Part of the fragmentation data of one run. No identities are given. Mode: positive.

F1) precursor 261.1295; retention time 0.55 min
261.1292 100
250.8790 15
232.8660 12
136.0613 10
243.1297 10
148.0606 9
196.9149 8
135.0574 8
119.0865 7
230.8748 7
253.9025 7
214.8791 7
103.0560 6
177.0673 6
224.8795 6
120.0973 6
232.8930 6
242.1513 6

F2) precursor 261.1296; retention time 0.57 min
261.1293 100
136.0600 17
148.0593 13
176.0583 10
232.8622 9
170.0624 8
179.0966 8
185.0887 8
178.0681 8
141.0702 8
167.0867 8
242.1476 8
109.0595 8
218.9337 8
230.8777 8
137.0746 8
170.9085 8
159.9573 7

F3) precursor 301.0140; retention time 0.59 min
186.0889 100
221.0576 69
185.0813 57
108.0675 23
187.0905 19
223.0556 17
204.0309 16
219.0395 13
107.0599 13
169.0641 10
222.0604 8
206.0270 7
170.0676 6
159.0795 5
220.0436 5
158.0679 4
224.0570 3
146.0701 3

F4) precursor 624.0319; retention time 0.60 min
622.0285 100
540.0040 11
477.9880 5
558.0141 4
475.9912 3
393.9696 3
455.9857 2
624.0302 2
413.9748 2

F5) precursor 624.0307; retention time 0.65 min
622.0287 100
540.0042 12
477.9861 4
475.9909 3
558.0152 3
455.9847 2
393.9690 2
624.0294 2

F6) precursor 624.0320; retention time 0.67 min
622.0288 100
540.0040 11
477.9873 4
558.0146 4
475.9908 3
393.9696 2

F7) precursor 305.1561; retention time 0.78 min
305.1559 100
223.0557 29
185.0815 28
108.0691 19
186.1143 16
224.0561 15
173.8722 13
186.0871 13
195.1024 10
282.0430 10
116.9616 10
136.0561 10
209.0565 10
239.9417 9
260.8673 9
189.0254 9
187.8984 9
235.0313 9

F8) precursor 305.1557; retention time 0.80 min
305.1567 100
187.0947 12
245.8619 12
176.0663 11
188.9243 11
146.0058 10
172.8650 10
198.8743 10
181.9965 10
124.1194 10
142.9784 10
110.8438 9
271.8548 9
105.0655 9
144.0190 9
159.1061 9
131.0906 9
197.9978 9

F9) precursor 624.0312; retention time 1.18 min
622.0286 100
540.0048 10
558.0144 4
477.9874 4
455.9850 3
393.9689 3
475.9921 3
331.9524 2

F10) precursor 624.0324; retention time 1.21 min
622.0284 100
540.0038 13
477.9867 5
558.0149 4
393.9685 4
475.9921 3
455.9861 3
413.9738 2
415.9703 2

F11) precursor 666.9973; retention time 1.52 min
622.0266 100
623.0287 20
540.0058 10
624.0261 4
477.9882 4
351.9533 3
393.9717 3
344.2000 3
559.0040 2
456.9920 2
487.2786 2
540.9965 2
269.9407 2
287.9456 2
353.9512 2
368.7373 2
186.9592 2

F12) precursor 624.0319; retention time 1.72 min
622.0288 100
540.0041 13
477.9873 5
558.0141 5
393.9687 3
475.9912 3
455.9859 3
413.9747 2
624.0325 2
541.0054 2

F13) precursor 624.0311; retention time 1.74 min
622.0284 100
540.0035 11
477.9870 5
475.9912 4
558.0143 3
393.9688 3
455.9857 3
415.9698 2

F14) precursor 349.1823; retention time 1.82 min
349.1803 100
136.0629 14
97.9390 10
150.9809 9
119.0344 8
230.8657 7
268.1214 7
151.0908 7
164.9992 7
180.9235 7
260.8640 7
213.8983 7
329.1736 7
135.0089 6
244.8716 6
267.1653 6
327.1564 6
103.0519 6

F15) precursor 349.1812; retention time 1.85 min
349.1815 100
136.0609 12
325.1504 11
138.0142 8
163.0770 8
172.0513 8
307.1271 8
269.1183 8
97.0343 7
139.0295 7
229.8550 7
181.9061 7
286.8740 7
301.1646 7
279.2225 7
204.9297 7
192.1069 7
213.0386 7

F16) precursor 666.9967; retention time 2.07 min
622.0252 100
623.0264 23
540.0015 11
602.0138 7
477.9821 4
624.0272 4
341.2319 3
457.9828 3
520.0546 3
454.8488 3
620.6356 3
621.7255 3
351.9584 3
496.9047 3
621.7701 3
152.0576 3
604.5918 3
623.0966 3

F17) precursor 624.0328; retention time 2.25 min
622.0287 100
540.0049 12
477.9870 5
558.0147 4
475.9921 3
393.9688 3
455.9861 3
415.9705 2
624.0318 2
413.9752 2

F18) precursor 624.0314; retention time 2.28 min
622.0286 100
540.0043 11
477.9885 5
558.0148 4
393.9681 3
475.9927 2
455.9849 2

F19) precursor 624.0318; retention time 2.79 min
622.0283 100
540.0039 12
477.9871 5
558.0141 4
393.9686 3
475.9918 3
624.0310 2

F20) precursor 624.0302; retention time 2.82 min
622.0288 100
540.0044 13
477.9876 5
558.0150 4
393.9695 3
475.9915 3
455.9860 2
624.0317 2
331.9521 2

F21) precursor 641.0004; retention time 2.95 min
602.0208 100
603.0233 20
582.0046 16
145.0179 14
617.9742 13
330.2784 13
459.0427 12
113.0775 12
393.9815 12
131.0656 11
519.0017 11
330.0508 11
374.8586 11
542.0319 11
345.8100 10
369.0200 10
484.2953 10
620.6257 10

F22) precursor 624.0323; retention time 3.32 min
622.0287 100
540.0043 11
477.9874 5
558.0152 4
393.9703 3
475.9915 3
455.9858 2
624.0328 2

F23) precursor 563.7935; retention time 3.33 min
155.0804 100
199.1078 44
254.1490 41
167.0826 41
543.8036 34
227.1025 33
230.1515 32
268.1248 31
312.1550 31
141.1019 30
258.1446 30
127.0858 29
201.0673 29
341.1801 28
526.2311 27
295.1786 26
228.1011 25
169.1311 25

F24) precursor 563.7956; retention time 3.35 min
129.1014 100
155.0805 97
227.1020 75
258.1425 64
173.0746 63
201.0706 60
312.1543 59
127.0841 50
199.1054 50
141.1026 48
197.1276 46
268.1242 41
187.1082 39
275.1709 37
427.1682 36
257.1606 35
526.2309 34
341.1800 32

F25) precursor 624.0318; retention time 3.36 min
622.0283 100
540.0048 12
477.9880 5
558.0146 3
475.9915 3
393.9690 3
455.9859 2
624.0316 2

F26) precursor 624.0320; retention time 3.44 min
622.0285 100
540.0040 11
477.9871 5
558.0137 4
393.9697 3
475.9908 3
455.9860 2
624.0311 2
413.9746 2

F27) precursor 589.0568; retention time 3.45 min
307.0010 100
129.1037 20
308.9960 15
230.1475 12
285.0171 12
308.0078 11
156.0137 10
256.1642 8
167.0791 7
173.1244 7
325.0068 7
240.1355 7
213.9450 7
379.0034 7
329.2163 6
555.3080 6
155.0819 6
268.1269 6

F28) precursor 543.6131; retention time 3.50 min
213.0856 100
497.2253 74
226.1522 66
284.1240 64
129.1021 47
471.3260 47
127.0506 35
453.2118 32
355.1552 30
277.0944 29
147.1142 28
514.2296 28
286.1373 27
314.1320 25
383.1944 25
303.1140 24
106.0530 24
203.1194 24

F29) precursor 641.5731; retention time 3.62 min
129.1016 100
216.1323 71
315.2031 59
227.1029 56
199.1054 36
297.1899 34
602.0165 33
226.1174 33
370.1693 32
498.2650 28
230.1493 26
198.1241 25
256.1625 25
316.2048 25
130.1098 24
227.1384 19
257.1725 17
258.0858 16

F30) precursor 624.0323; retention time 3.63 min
622.0288 100
540.0042 12
477.9879 5
558.0145 4
475.9919 3
393.9688 3
624.0322 3
455.9868 2

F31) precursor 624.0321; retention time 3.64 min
622.0291 100
540.0035 10
477.9862 6
558.0144 4
129.1016 3
455.9856 3
393.9692 3
475.9926 3
624.0321 2

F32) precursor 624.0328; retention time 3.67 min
622.0287 100
540.0047 12
477.9873 4
558.0142 4
393.9684 3
475.9921 3
455.9859 3
624.0316 2
129.1014 2

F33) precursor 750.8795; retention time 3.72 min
356.1371 100
355.1595 88
120.0798 86
156.0757 81
257.1227 63
549.2614 59
368.1541 57
259.0815 57
452.2074 56
557.2847 53
496.2071 47
456.7102 46
240.0972 44
295.1357 41
420.2225 41
313.1475 40
239.1131 38
121.0817 38

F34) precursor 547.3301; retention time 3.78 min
129.1015 100
136.0738 24
324.1263 23
327.1633 22
120.0843 22
197.1265 21
133.0881 19
258.1374 18
209.0940 18
235.1198 18
456.1950 17
393.1731 17
184.1031 17
345.1339 16
198.1205 16
338.2737 16
211.1253 15
240.1320 15

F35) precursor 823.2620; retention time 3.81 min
129.1018 100
244.1273 37
226.1183 31
213.0867 25
130.1052 17
120.0794 14
327.2025 14
530.1885 14
230.1497 13
569.2521 12
456.2417 12
591.3049 12
207.1120 11
240.1349 11
209.0913 10
245.1314 10
185.0906 10
592.3065 9

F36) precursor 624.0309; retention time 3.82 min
622.0288 100
540.0046 13
477.9878 5
558.0145 4
475.9911 3
393.9695 3
624.0321 3
455.9874 2
415.9718 2
541.0074 2
413.9756 2

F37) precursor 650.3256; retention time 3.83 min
356.1366 100
181.0972 95
209.0905 78
323.1687 46
452.2091 43
120.0793 42
208.1060 41
226.1150 40
259.0857 33
156.0751 31
456.7182 31
129.1010 31
424.2163 31
357.1369 30
282.1432 29
457.7164 29
307.1405 27
330.1493 27

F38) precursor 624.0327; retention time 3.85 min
622.0287 100
540.0040 12
477.9874 5
558.0143 5
475.9921 3
624.0321 3
393.9694 3
455.9857 2
413.9748 2

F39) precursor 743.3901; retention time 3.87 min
129.1021 100
492.2840 48
227.1008 41
725.3906 35
155.0801 29
230.1492 28
363.1952 26
741.4142 23
726.3937 22
536.7614 22
364.1978 21
589.3275 20
318.1493 20
169.1329 20
330.7083 19
339.1935 19
586.3154 19
201.0622 19

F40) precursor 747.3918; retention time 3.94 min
740.3894 100
129.1021 79
492.2799 58
258.1420 33
741.3970 32
323.1717 28
318.1443 26
268.1304 25
547.2809 24
169.0963 23
688.4070 21
250.1183 21
474.2585 19
197.1250 19
643.3358 18
646.3462 18
136.0763 17
370.6949 17

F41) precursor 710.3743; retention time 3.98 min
129.1019 100
230.1494 70
155.0798 63
329.2173 63
341.1769 58
197.1285 54
226.1182 53
169.1334 51
296.1923 46
212.1399 45
141.0992 44
227.1005 43
115.0860 36
201.0688 36
547.2803 35
147.1146 34
295.1783 34
199.1091 30

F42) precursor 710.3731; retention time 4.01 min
129.1023 100
155.0808 70
329.2178 69
230.1492 65
197.1260 51
169.1315 46
199.1027 40
466.2227 35
323.1662 35
167.0804 33
311.2042 33
256.1638 32
227.0990 31
241.1309 31
173.1311 31
173.0734 30
312.1516 29
378.1987 29

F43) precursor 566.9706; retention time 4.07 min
129.1016 100
120.0802 72
166.0843 71
256.1631 36
155.0810 34
329.2157 34
230.1488 32
152.0587 32
177.1022 30
226.1563 29
311.2050 28
101.0660 28
317.7024 27
183.1487 27
231.1559 26
341.1459 24
185.0931 24
306.1436 21

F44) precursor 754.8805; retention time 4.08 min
129.1014 100
492.2836 31
466.2408 30
156.0754 29
227.1041 28
199.1064 28
192.1014 27
155.0831 25
329.2155 24
120.0818 24
237.1216 24
290.1613 22
224.0972 21
450.2059 21
259.0822 21
612.3165 21
250.1170 21
136.0756 20

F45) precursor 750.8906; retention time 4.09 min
129.1011 100
492.2798 54
378.1989 36
688.3987 34
378.7004 33
658.3349 32
646.3525 32
493.2820 31
323.1679 29
393.2111 29
268.1264 26
230.1477 25
438.2280 24
290.1681 24
197.1283 23
474.2716 22
589.3310 22
136.0749 21

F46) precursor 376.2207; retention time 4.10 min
263.1377 100
264.1417 29
183.1483 16
331.2070 15
211.1441 12
259.1078 12
133.9716 10
149.0479 10
279.8907 10
204.1339 10
327.9633 10
120.0811 10
182.9883 10
318.3725 10
206.9038 9
174.8762 9
130.9632 9
228.0596 9

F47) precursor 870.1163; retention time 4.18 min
197.1283 100
169.1330 49
129.1019 43
227.1063 31
296.1979 30
755.3853 30
856.4357 20
629.3260 20
646.3548 20
156.0844 19
245.0710 19
601.3085 19
756.3951 19
628.8088 18
183.1470 17
536.7573 16
159.0761 16
622.0192 15

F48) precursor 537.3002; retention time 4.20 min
129.1014 100
120.0796 32
199.1081 32
413.1660 29
226.1151 27
304.1640 25
227.1037 25
187.0718 25
242.1820 25
110.0710 22
245.1228 21
165.1091 21
186.0896 20
258.1599 20
430.1907 20
169.1298 19
158.0973 18
381.1776 17

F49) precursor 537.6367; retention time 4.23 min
129.1015 100
227.1030 65
413.1705 56
226.1172 44
187.0701 44
304.1653 41
204.0925 38
199.1072 29
186.0884 29
355.1533 28
242.1866 28
309.1583 27
469.3106 27
155.0811 26
210.1582 26
375.1688 26
256.1631 25
311.2078 24

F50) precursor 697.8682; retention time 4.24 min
169.1322 100
129.1021 93
199.1097 83
197.1274 77
310.2110 45
187.1421 44
227.0981 40
166.0901 39
120.0821 39
147.1122 36
183.1506 29
221.1285 29
258.1424 28
188.1420 28
215.1154 28
218.1494 28
215.1402 27
170.1328 26

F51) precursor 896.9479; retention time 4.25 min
551.3169 100
454.2640 70
552.3199 42
226.1185 27
357.2126 23
455.2695 20
553.3221 18
420.2263 18
129.1001 15
136.0737 14
292.1290 12
358.2135 12
323.1720 12
195.1106 12
167.1142 11
240.1336 11
126.0546 10
652.3594 9

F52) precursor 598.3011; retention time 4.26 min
136.0747 100
454.2633 45
120.0788 37
242.1482 32
129.1017 32
551.3138 31
240.1327 26
243.1288 24
171.0750 23
223.1055 23
357.2128 23
212.1404 22
368.2034 21
552.3190 21
217.1360 21
226.1175 19
239.1475 18
497.2296 18

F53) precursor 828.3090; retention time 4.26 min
129.1011 100
166.0851 54
227.1020 48
216.1322 44
120.0795 42
226.1170 38
199.1062 33
177.1013 31
315.1992 30
223.1057 28
230.1456 24
297.1892 22
198.1242 18
256.1638 18
136.0748 18
487.2327 17
498.2657 17
258.0915 13

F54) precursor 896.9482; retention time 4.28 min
551.3145 100
454.2679 83
357.2102 56
552.3213 46
455.2636 28
136.0744 28
240.1362 26
230.1175 24
242.1515 20
351.1646 19
508.1995 19
606.3281 17
497.2462 17
588.3340 17
652.3567 16
441.2421 16
380.1514 16
358.2167 15

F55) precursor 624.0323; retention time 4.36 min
622.0289 100
540.0045 12
477.9886 5
558.0159 5
393.9692 3
475.9919 3
455.9863 3
624.0297 2
413.9750 2
415.9706 2

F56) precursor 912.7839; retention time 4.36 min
242.1494 100
258.1583 58
260.1566 51
243.1306 40
339.2015 29
270.1077 25
159.0963 21
819.9297 21
225.1203 20
286.1521 20
187.0739 20
136.0752 19
226.1162 19
479.2172 19
802.2502 18
214.1574 18
598.3491 17
129.1060 17

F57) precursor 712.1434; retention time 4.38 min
129.1013 100
242.1856 44
565.3010 40
226.1150 38
120.0833 27
304.1669 26
484.2434 22
183.1460 22
186.1191 21
273.1255 21
212.1339 20
248.1565 20
566.2973 20
318.1424 19
155.0836 19
391.2333 19
606.4610 17
119.0454 17

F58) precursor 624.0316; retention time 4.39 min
622.0289 100
540.0048 14
477.9882 6
558.0154 5
455.9854 4
393.9699 3
475.9921 3
415.9707 3
413.9752 2
331.9528 2
624.0334 2

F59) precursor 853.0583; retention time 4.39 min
465.1269 100
305.0986 61
292.0772 57
431.1381 55
485.2293 41
408.1050 35
769.3909 32
768.8948 29
466.1291 25
235.0535 24
258.0881 23
674.6758 22
104.0523 21
256.1296 20
293.0821 20
357.1778 19
174.0585 18
769.8947 17

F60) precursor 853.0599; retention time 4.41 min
465.1270 100
292.0768 76
104.0523 63
305.0953 58
408.1062 52
431.1406 46
485.2266 39
467.1201 39
238.1180 36
195.0737 34
701.3968 31
357.1761 30
235.0556 29
769.3907 28
157.0952 28
185.0907 28
432.1417 28
374.1999 26

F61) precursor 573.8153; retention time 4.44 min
573.8149 100
517.2714 30
219.1333 24
568.2792 23
517.7739 21
496.2955 20
217.1316 19
144.0647 17
320.1803 17
245.1264 15
311.1748 15
437.7627 15
508.2681 14
334.1790 11
569.2823 11
518.2731 11
173.1287 11
132.1017 10

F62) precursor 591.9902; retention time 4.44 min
182.0788 100
129.1015 80
165.0550 62
136.0733 59
304.1625 47
227.1015 34
199.1067 33
226.1171 33
389.2477 33
193.0982 31
155.0818 29
175.0840 26
349.1486 22
467.2951 22
130.1036 21
120.0819 20
374.1759 20
355.1641 20

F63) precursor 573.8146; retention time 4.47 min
573.8139 100
517.2719 90
217.1324 61
517.7788 58
129.1009 55
120.0808 42
219.1353 35
450.7537 32
572.0174 32
299.1660 31
155.0826 28
320.1801 27
437.7690 27
430.2631 27
315.1436 25
320.6843 25
298.6829 25
543.2873 24

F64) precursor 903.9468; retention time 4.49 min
551.3174 100
454.2649 59
136.0758 40
380.1397 37
357.2094 34
552.3196 30
420.2229 27
455.2662 26
606.3123 21
341.1794 18
195.1112 17
272.1223 16
129.0992 16
126.0553 15
362.1272 15
226.1195 14
523.2051 13
352.1511 13

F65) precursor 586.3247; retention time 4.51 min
129.1005 100
226.1162 60
120.0814 40
204.0969 38
389.2504 32
548.3517 28
245.1303 28
169.0955 26
311.2053 25
227.1221 25
258.1600 24
261.1619 22
130.1071 21
155.0832 20
227.0993 20
199.1069 20
566.3614 20
201.1196 20

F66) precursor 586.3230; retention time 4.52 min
129.1018 100
120.0814 70
227.1024 55
187.0688 42
233.1631 35
199.1073 35
242.1876 30
204.0956 28
558.0164 28
226.1212 27
276.1665 26
110.0706 21
136.0736 21
430.1950 21
536.3179 21
159.0770 20
548.3606 20
311.2039 19

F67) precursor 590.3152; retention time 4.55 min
213.0857 100
326.1684 54
110.0703 21
130.1021 16
185.1661 15
197.1040 15
187.0705 15
156.0719 15
229.1216 14
226.1515 14
120.0795 13
185.0919 13
143.1129 12
203.1044 12
186.0864 12
590.3068 12
129.1007 12
167.1178 12

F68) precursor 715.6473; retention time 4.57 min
129.1015 100
565.2971 30
227.1028 30
155.0787 22
389.2511 21
136.0740 20
467.2882 15
147.1152 15
515.2556 15
249.1613 15
199.1076 14
284.1162 14
304.1646 14
311.2137 13
371.2433 12
257.1247 12
131.1157 11
248.1637 11

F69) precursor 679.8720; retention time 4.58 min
136.0750 100
129.1025 69
437.1988 59
155.0807 52
199.1062 40
304.1652 39
242.1860 39
227.0999 37
318.1440 35
169.1349 35
230.1532 35
137.0788 29
193.0965 28
622.0190 28
183.1497 27
226.1172 26
197.1256 25
491.7651 25

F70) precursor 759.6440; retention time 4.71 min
129.1011 100
227.1018 83
199.1038 65
226.1196 50
249.1551 46
155.0811 44
143.1181 44
120.0772 38
136.0724 36
258.1003 35
298.1393 35
228.1059 34
311.1747 31
562.3127 30
227.1390 30
185.0956 29
380.1925 29
266.1496 28

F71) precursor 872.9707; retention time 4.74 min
129.1018 100
120.0789 32
761.4136 28
199.1050 27
169.1322 25
230.1523 25
197.1290 25
227.1032 24
565.3007 24
191.0808 22
487.2395 21
548.3502 20
116.0690 20
155.0815 19
172.1097 18
249.1582 18
130.0481 18
318.1404 17

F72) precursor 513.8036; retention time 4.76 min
133.0845 100
177.1084 61
213.0869 51
110.0702 50
129.1031 50
144.0737 49
124.0837 45
240.1069 42
156.0743 42
125.0399 41
201.1290 41
136.0745 40
326.9993 37
173.0855 36
261.0762 36
200.1407 34
213.0389 34
185.0881 33

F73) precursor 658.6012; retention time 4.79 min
129.1015 100
199.1075 51
155.0801 41
227.0994 34
242.1150 23
327.2000 22
318.1432 21
120.0795 20
401.1815 18
294.1801 18
136.0756 17
193.0943 16
290.1451 16
398.1661 15
230.1454 15
187.1108 14
256.1639 14
517.2333 14

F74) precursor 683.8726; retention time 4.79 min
129.1027 100
136.0755 78
318.1426 53
226.1200 49
242.1854 40
199.1056 37
137.0769 31
155.0824 31
127.0882 30
230.1467 27
374.1674 26
185.0913 26
626.3538 26
622.0229 25
201.1245 25
305.1681 24
158.0549 24
304.1649 23

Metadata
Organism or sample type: Homo sapiens
Acquired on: maXis
Sample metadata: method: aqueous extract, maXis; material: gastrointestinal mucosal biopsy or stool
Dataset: Human dataset
